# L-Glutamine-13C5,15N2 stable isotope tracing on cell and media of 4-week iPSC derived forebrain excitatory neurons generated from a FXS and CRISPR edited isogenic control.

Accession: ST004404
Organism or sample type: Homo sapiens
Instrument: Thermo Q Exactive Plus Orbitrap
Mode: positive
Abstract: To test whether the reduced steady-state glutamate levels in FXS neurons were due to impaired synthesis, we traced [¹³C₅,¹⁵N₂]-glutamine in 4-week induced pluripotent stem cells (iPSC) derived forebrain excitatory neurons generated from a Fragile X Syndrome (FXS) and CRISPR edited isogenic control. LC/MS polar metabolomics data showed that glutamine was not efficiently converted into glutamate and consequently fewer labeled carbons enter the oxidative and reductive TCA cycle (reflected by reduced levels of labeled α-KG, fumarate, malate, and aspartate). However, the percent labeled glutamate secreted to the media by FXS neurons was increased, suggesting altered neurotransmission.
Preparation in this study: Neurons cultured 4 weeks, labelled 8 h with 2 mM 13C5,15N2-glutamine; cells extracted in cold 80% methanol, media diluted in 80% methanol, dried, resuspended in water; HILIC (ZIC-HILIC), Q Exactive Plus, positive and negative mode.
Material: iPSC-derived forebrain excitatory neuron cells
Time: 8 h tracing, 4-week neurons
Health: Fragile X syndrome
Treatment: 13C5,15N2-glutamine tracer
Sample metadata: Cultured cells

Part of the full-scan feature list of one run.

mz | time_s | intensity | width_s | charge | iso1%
387.187 | 787 | 6.6e4 | 12 | - | -
127.123 | 787 | 6.5e4 | 56 | - | -
112.089 | 787 | 5.9e4 | 14 | - | -
161.092 | 787 | 5.7e4 | 12 | - | -
286.310 | 787 | 5.6e4 | 22 | - | -
188.092 | 787 | 4.9e4 | 33 | - | -
237.081 | 788 | 3.9e5 | 30 | - | -
177.126 | 788 | 1.3e5 | 24 | - | -
220.086 | 788 | 1.1e5 | 27 | - | -
138.055 | 788 | 9.3e4 | 9 | - | -
567.291 | 788 | 8.6e4 | 13 | - | -
116.082 | 788 | 8.6e4 | 30 | - | -
583.270 | 788 | 6.6e4 | 9 | - | -
290.269 | 788 | 5.4e4 | 26 | - | -
238.115 | 790 | 5.3e5 | 29 | 1 | 18
175.106 | 790 | 2.4e5 | 23 | - | -
198.098 | 790 | 1.0e5 | 17 | - | -
175.148 | 790 | 7.7e4 | 23 | - | -
337.171 | 790 | 5.8e4 | 62 | - | -
128.090 | 790 | 5.5e4 | 12 | - | -
409.157 | 790 | 5.1e4 | 16 | - | -
126.074 | 790 | 5.1e4 | 10 | - | -
175.130 | 791 | 3.4e5 | 24 | - | -
175.195 | 791 | 1.1e5 | 13 | - | -
343.045 | 791 | 6.4e4 | 23 | - | -
170.081 | 791 | 6.1e4 | 43 | - | -
314.269 | 791 | 5.9e4 | 12 | - | -
129.102 | 792 | 8.1e5 | 20 | - | -
98.072 | 792 | 4.2e5 | 22 | - | -
277.073 | 792 | 1.4e5 | 35 | - | -
168.113 | 792 | 5.6e4 | 17 | - | -
193.108 | 792 | 5.1e4 | 7 | - | -
259.075 | 794 | 2.2e5 | 22 | - | -
175.134 | 794 | 1.8e5 | 12 | - | -
241.065 | 794 | 1.7e5 | 35 | - | -
325.047 | 794 | 1.2e5 | 29 | - | -
239.078 | 794 | 7.1e4 | 22 | - | -
257.039 | 794 | 6.8e4 | 29 | - | -
286.958 | 794 | 6.5e4 | 30 | - | -
105.070 | 794 | 5.2e4 | 13 | - | -
